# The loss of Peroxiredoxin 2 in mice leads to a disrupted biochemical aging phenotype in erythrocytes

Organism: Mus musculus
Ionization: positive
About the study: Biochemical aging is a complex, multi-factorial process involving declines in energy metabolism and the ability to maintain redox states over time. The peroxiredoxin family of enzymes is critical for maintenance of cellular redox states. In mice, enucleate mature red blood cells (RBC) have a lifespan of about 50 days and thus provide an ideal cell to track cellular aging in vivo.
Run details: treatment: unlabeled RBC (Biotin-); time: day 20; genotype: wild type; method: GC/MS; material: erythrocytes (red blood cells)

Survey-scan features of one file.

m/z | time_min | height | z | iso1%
89.1 | 3.30 | 4.3e5 | 1 | 12
143.1 | 3.34 | 4.5e5 | - | -
147.1 | 3.36 | 9.4e6 | 1 | 17
203.2 | 3.36 | 1.0e6 | 1 | 22
146.2 | 3.36 | 8.5e5 | - | -
131.1 | 3.36 | 4.8e5 | - | -
66.0 | 3.37 | 9.2e5 | 1 | 12
114.1 | 3.37 | 4.7e5 | - | -
187.7 | 3.37 | 3.3e5 | - | -
145.3 | 3.37 | 3.3e5 | - | -
206.7 | 3.37 | 3.4e5 | - | -
58.1 | 3.38 | 8.7e6 | - | -
101.1 | 3.38 | 7.7e6 | - | -
56.1 | 3.38 | 7.7e5 | - | -
72.1 | 3.39 | 3.0e6 | - | -
86.1 | 3.39 | 2.9e6 | 1 | 7
143.2 | 3.39 | 3.3e5 | - | -
143.0 | 3.40 | 9.0e5 | - | -
115.0 | 3.40 | 4.1e5 | - | -
73.0 | 3.40 | 3.2e7 | 1 | 13
70.1 | 3.40 | 2.2e7 | 1 | 8
144.1 | 3.40 | 1.4e7 | 1 | 10
159.1 | 3.40 | 9.7e6 | 1 | 13
116.1 | 3.40 | 5.2e6 | 1 | 13
102.1 | 3.40 | 4.7e6 | 1 | 13
69.1 | 3.40 | 3.4e6 | - | -
158.1 | 3.40 | 2.4e6 | - | -
59.1 | 3.40 | 2.3e6 | - | -
100.1 | 3.40 | 1.3e6 | - | -
68.1 | 3.40 | 1.1e6 | - | -
157.6 | 3.40 | 9.7e5 | - | -
115.2 | 3.40 | 7.4e5 | - | -
55.1 | 3.40 | 7.1e5 | - | -
61.1 | 3.40 | 6.9e5 | 1 | 7
142.3 | 3.40 | 6.7e5 | - | -
57.1 | 3.40 | 6.4e5 | - | -
131.1 | 3.40 | 6.3e5 | - | -
60.1 | 3.40 | 4.2e5 | - | -
64.7 | 3.40 | 3.9e5 | - | -
54.1 | 3.40 | 3.7e5 | - | -
156.7 | 3.40 | 3.5e5 | - | -
130.1 | 3.44 | 5.0e6 | 1 | 11
158.1 | 3.44 | 8.2e5 | - | -
59.1 | 3.44 | 5.7e5 | - | -
129.1 | 3.44 | 3.4e5 | - | -
129.3 | 3.44 | 5.1e5 | - | -
99.2 | 3.49 | 1.2e6 | - | -
189.2 | 3.49 | 9.9e5 | - | -
131.1 | 3.49 | 8.9e5 | - | -
58.1 | 3.49 | 7.0e5 | - | -
172.0 | 3.49 | 5.4e5 | - | -
115.0 | 3.49 | 3.6e5 | - | -
158.1 | 3.49 | 3.2e5 | 1 | 13
174.1 | 3.49 | 2.4e7 | 1 | 18
100.0 | 3.49 | 2.0e7 | 1 | 10
73.0 | 3.49 | 2.0e7 | 1 | 7
59.1 | 3.49 | 6.6e6 | 1 | 7
86.1 | 3.49 | 3.6e6 | 1 | 12
130.1 | 3.49 | 2.1e6 | - | -
173.1 | 3.49 | 1.4e6 | - | -
117.1 | 3.49 | 9.2e5 | - | -
172.5 | 3.49 | 8.9e5 | - | -
98.7 | 3.49 | 7.4e5 | - | -
116.1 | 3.49 | 6.1e5 | - | -
114.1 | 3.49 | 5.9e5 | - | -
79.5 | 3.49 | 5.4e5 | - | -
85.2 | 3.49 | 5.3e5 | - | -
129.2 | 3.49 | 3.9e5 | - | -
56.1 | 3.51 | 1.6e7 | - | -
71.1 | 3.51 | 6.3e6 | - | -
113.1 | 3.51 | 4.5e6 | - | -
70.1 | 3.51 | 2.5e6 | - | -
112.2 | 3.51 | 7.8e5 | - | -
54.1 | 3.51 | 6.0e5 | - | -
163.1 | 3.52 | 1.4e6 | 1 | 19
171.1 | 3.54 | 4.3e6 | 1 | 19
78.1 | 3.54 | 5.4e5 | - | -
170.2 | 3.54 | 3.3e5 | - | -
170.6 | 3.54 | 4.8e5 | - | -
72.0 | 3.55 | 3.0e6 | - | -
158.1 | 3.55 | 2.4e7 | 1 | 14
70.1 | 3.55 | 4.6e6 | - | -
102.1 | 3.55 | 4.5e6 | 1 | 9
100.1 | 3.55 | 4.3e6 | - | -
142.3 | 3.55 | 3.2e6 | - | -
86.1 | 3.55 | 2.2e6 | - | -
71.1 | 3.55 | 1.7e6 | - | -
55.1 | 3.55 | 1.4e6 | - | -
156.2 | 3.55 | 1.3e6 | - | -
84.1 | 3.55 | 1.2e6 | - | -
141.2 | 3.55 | 8.1e5 | - | -
64.6 | 3.55 | 7.0e5 | - | -
173.2 | 3.55 | 7.0e5 | 1 | 21
115.1 | 3.55 | 4.1e5 | - | -
54.1 | 3.55 | 3.8e5 | - | -
129.2 | 3.55 | 3.1e5 | - | -
64.1 | 3.55 | 3.1e5 | - | -
73.0 | 3.55 | 9.0e7 | 1 | 8
144.1 | 3.55 | 7.9e7 | 1 | 12
59.1 | 3.55 | 1.1e7 | 1 | 8
143.0 | 3.55 | 4.0e6 | - | -
157.2 | 3.55 | 3.6e6 | - | -
58.1 | 3.55 | 2.3e6 | - | -
57.1 | 3.55 | 2.2e6 | - | -
98.1 | 3.55 | 1.9e6 | - | -
114.1 | 3.55 | 1.6e6 | - | -
101.2 | 3.55 | 1.1e6 | - | -
69.1 | 3.55 | 1.0e6 | - | -
128.1 | 3.55 | 9.9e5 | - | -
99.2 | 3.55 | 8.2e5 | - | -
141.7 | 3.55 | 7.7e5 | - | -
116.1 | 3.55 | 7.6e5 | 1 | 15
130.1 | 3.55 | 6.1e5 | - | -
140.7 | 3.55 | 4.9e5 | - | -
87.1 | 3.55 | 3.9e5 | - | -
68.1 | 3.55 | 3.7e5 | - | -
85.1 | 3.55 | 3.6e5 | - | -
142.8 | 3.56 | 2.2e6 | - | -
105.2 | 3.62 | 3.2e5 | 1 | 9
72.1 | 3.65 | 5.2e6 | - | -
87.1 | 3.65 | 3.8e6 | 1 | 7
58.1 | 3.65 | 2.9e6 | - | -
74.1 | 3.65 | 8.7e5 | - | -
71.3 | 3.65 | 5.1e5 | - | -
86.2 | 3.65 | 4.7e5 | - | -
55.1 | 3.65 | 4.4e5 | - | -
129.5 | 3.66 | 4.5e5 | - | -
73.0 | 3.67 | 7.7e6 | - | -
130.1 | 3.67 | 5.6e6 | 1 | 11
158.1 | 3.67 | 1.4e6 | 1 | 12
59.1 | 3.67 | 8.6e5 | 1 | 10
129.0 | 3.67 | 6.0e5 | - | -
116.1 | 3.67 | 3.6e5 | - | -
281.1 | 3.69 | 3.1e6 | 1 | 24
265.1 | 3.69 | 5.1e5 | 1 | 12
249.2 | 3.69 | 3.0e5 | 1 | 23
221.1 | 3.71 | 1.7e7 | 1 | 23
205.1 | 3.71 | 1.1e6 | - | -
220.0 | 3.71 | 9.2e5 | - | -
262.2 | 3.71 | 6.5e5 | - | -
73.0 | 3.71 | 1.5e7 | 1 | 8
133.0 | 3.71 | 1.7e6 | 1 | 12
263.2 | 3.71 | 1.6e6 | 1 | 26
220.5 | 3.71 | 1.5e6 | - | -
147.1 | 3.71 | 1.4e6 | 1 | 15
175.1 | 3.71 | 8.9e5 | 1 | 8
71.9 | 3.71 | 8.0e5 | - | -
219.2 | 3.71 | 6.9e5 | - | -
191.1 | 3.71 | 6.4e5 | - | -
189.1 | 3.71 | 6.0e5 | - | -
59.1 | 3.71 | 4.9e5 | 1 | 10
206.2 | 3.71 | 4.7e5 | - | -
131.1 | 3.71 | 4.0e5 | - | -
190.1 | 3.71 | 3.1e5 | - | -
183.2 | 3.87 | 3.9e5 | - | -
125.8 | 3.87 | 3.4e5 | - | -
58.1 | 3.88 | 4.8e6 | 1 | 4
86.1 | 3.88 | 1.1e6 | 1 | 11
56.1 | 3.88 | 5.4e5 | - | -
69.0 | 3.88 | 4.6e5 | - | -
57.1 | 3.88 | 3.4e5 | - | -
72.1 | 3.88 | 1.2e6 | - | -
115.1 | 3.88 | 1.2e6 | 1 | 12
100.1 | 3.88 | 3.5e5 | - | -
105.1 | 3.90 | 3.4e5 | 1 | 7
75.0 | 3.95 | 9.6e5 | - | -
129.1 | 3.95 | 3.2e5 | - | -
72.5 | 3.97 | 5.0e5 | - | -
145.3 | 4.07 | 4.0e5 | - | -
147.1 | 4.08 | 1.1e7 | 1 | 14
174.1 | 4.08 | 2.4e6 | 1 | 18
262.2 | 4.08 | 2.3e6 | 1 | 28
151.1 | 4.08 | 2.1e6 | 1 | 14
100.1 | 4.08 | 1.2e6 | 1 | 13
266.2 | 4.08 | 9.2e5 | - | -
221.1 | 4.08 | 6.2e5 | 1 | 26
133.1 | 4.08 | 4.8e5 | - | -
150.1 | 4.08 | 4.7e5 | - | -
59.1 | 4.08 | 4.1e5 | - | -
168.1 | 4.08 | 3.9e5 | - | -
158.1 | 4.08 | 3.5e5 | - | -
76.1 | 4.08 | 3.3e5 | - | -
267.2 | 4.08 | 3.2e5 | - | -
73.0 | 4.08 | 1.5e7 | 1 | 8
77.0 | 4.08 | 2.0e6 | 1 | 9
146.0 | 4.08 | 8.7e5 | - | -
131.1 | 4.08 | 7.6e5 | - | -
207.1 | 4.15 | 1.3e6 | 1 | 19
86.2 | 4.22 | 9.6e5 | 1 | 8
207.1 | 4.31 | 1.1e6 | - | -
174.1 | 4.33 | 1.9e6 | 1 | 14
130.1 | 4.33 | 1.5e6 | - | -
72.0 | 4.35 | 1.3e6 | - | -
73.0 | 4.36 | 3.2e7 | 1 | 9
147.1 | 4.36 | 2.4e7 | 1 | 12
117.0 | 4.36 | 1.9e7 | 1 | 11
191.1 | 4.36 | 4.0e6 | - | -
190.2 | 4.36 | 3.3e6 | - | -
66.1 | 4.36 | 2.1e6 | - | -
146.0 | 4.36 | 1.6e6 | - | -
